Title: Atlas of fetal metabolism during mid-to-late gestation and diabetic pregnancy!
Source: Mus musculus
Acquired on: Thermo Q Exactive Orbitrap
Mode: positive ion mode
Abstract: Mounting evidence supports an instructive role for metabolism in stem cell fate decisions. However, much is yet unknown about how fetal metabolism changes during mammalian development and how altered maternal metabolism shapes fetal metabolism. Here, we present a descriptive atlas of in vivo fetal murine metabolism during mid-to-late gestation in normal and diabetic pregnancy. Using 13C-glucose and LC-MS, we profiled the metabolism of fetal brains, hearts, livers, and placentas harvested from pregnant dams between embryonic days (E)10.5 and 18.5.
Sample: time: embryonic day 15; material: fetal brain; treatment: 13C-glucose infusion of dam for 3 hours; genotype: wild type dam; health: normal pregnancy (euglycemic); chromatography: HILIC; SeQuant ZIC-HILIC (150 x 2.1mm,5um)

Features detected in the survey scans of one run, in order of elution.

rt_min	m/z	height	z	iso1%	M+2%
22.41	258.928	6.0e3	-	-	-
22.41	116.107	5.6e3	-	-	-
22.47	182.023	6.0e4	-	-	-
22.47	174.000	2.4e4	-	-	-
22.47	165.067	1.7e4	-	-	-
22.47	212.067	1.1e4	-	-	-
22.47	403.936	9.2e3	-	-	-
22.47	143.030	7.5e3	-	-	-
22.47	123.007	6.4e3	-	-	-
22.47	147.101	6.0e3	-	-	-
22.47	94.065	4.2e3	-	-	-
22.52	212.178	4.0e4	-	-	-
22.52	212.053	2.1e4	-	-	-
22.52	157.028	1.3e4	-	-	-
22.52	131.081	5.0e3	-	-	-
22.58	139.017	1.4e5	-	-	-
22.58	141.050	5.2e4	-	-	-
22.58	212.139	1.8e4	-	-	-
22.58	197.008	1.7e4	-	-	-
22.58	312.999	8.9e3	-	-	-
22.58	143.048	8.8e3	-	-	-
22.58	240.997	7.4e3	-	-	-
22.58	129.091	7.3e3	-	-	-
22.58	82.014	6.5e3	-	-	-
22.58	225.020	6.1e3	-	-	-
22.64	120.972	5.1e4	-	-	-
22.64	137.983	4.8e4	-	-	-
22.64	122.006	4.8e4	-	-	-
22.64	162.929	3.5e4	-	-	-
22.64	212.125	3.0e4	-	-	-
22.64	275.090	2.8e4	-	-	-
22.64	203.955	2.7e4	-	-	-
22.64	96.957	1.6e4	-	-	-
22.64	200.931	1.1e4	-	-	-
22.64	261.945	9.8e3	-	-	-
22.64	100.024	7.1e3	-	-	-
22.64	159.007	6.4e3	-	-	-
22.64	284.987	6.2e3	-	-	-
22.64	328.976	3.9e3	-	-	-
22.69	186.943	5.6e4	1	13	-
22.69	202.921	4.9e4	-	-	-
22.69	168.946	4.3e4	-	-	-
22.69	135.066	4.0e4	-	-	-
22.69	124.097	3.5e4	-	-	-
22.69	274.056	3.1e4	-	-	-
22.69	290.034	2.5e4	-	-	-
22.69	291.067	2.3e4	-	-	-
22.69	212.075	2.0e4	-	-	-
22.69	136.949	1.9e4	-	-	-
22.69	212.135	1.8e4	-	-	-
22.69	268.892	1.7e4	-	-	-
22.69	124.041	1.2e4	-	-	-
22.69	356.005	1.2e4	-	-	-
22.69	340.028	1.2e4	-	-	-
22.75	128.953	9.3e4	-	-	-
22.75	214.098	7.7e4	-	-	-
22.75	212.108	2.3e4	-	-	-
22.75	173.128	1.6e4	-	-	-
22.75	234.917	9.6e3	-	-	-
22.75	202.068	9.1e3	-	-	-
22.80	212.086	7.9e4	-	-	-
22.80	212.084	7.5e4	-	-	-
22.80	256.058	5.8e4	-	-	-
22.80	217.179	3.0e4	-	-	-
22.80	212.116	2.6e4	-	-	-
22.80	297.959	2.5e4	-	-	-
22.80	212.033	2.4e4	-	-	-
22.80	438.377	2.3e4	-	-	-
22.80	394.351	2.2e4	-	-	-
22.80	212.078	1.9e4	-	-	-
22.80	418.892	1.7e4	-	-	-
22.80	482.403	1.6e4	-	-	-
22.80	126.052	1.2e4	-	-	-
22.86	290.268	1.4e5	1	16	-
22.86	432.236	1.1e5	1	27	-
22.86	449.910	8.6e4	-	-	-
22.86	415.210	7.1e4	1	30	-
22.86	445.916	5.9e4	-	-	-
22.86	304.247	5.4e4	-	-	-
22.86	213.094	4.5e4	-	-	-
22.86	332.278	4.3e4	-	-	-
22.86	315.252	3.4e4	-	-	-
22.86	258.205	3.2e4	-	-	-
22.86	244.226	3.2e4	-	-	-
22.86	351.936	3.0e4	-	-	-
22.86	288.252	2.9e4	-	-	-
22.86	318.299	2.8e4	-	-	-
22.86	330.216	2.6e4	-	-	-
22.86	196.080	2.4e4	-	-	-
22.86	222.148	2.3e4	-	-	-
22.86	346.981	2.3e4	-	-	-
22.86	274.993	2.2e4	-	-	-
22.86	316.283	2.2e4	-	-	-
22.86	374.902	2.1e4	-	-	-
22.86	267.205	2.1e4	-	-	-
22.86	249.184	1.8e4	-	-	-
22.86	177.127	1.7e4	-	-	-
22.86	306.299	1.7e4	-	-	-
22.86	212.070	1.5e4	-	-	-
22.86	292.283	1.3e4	-	-	-
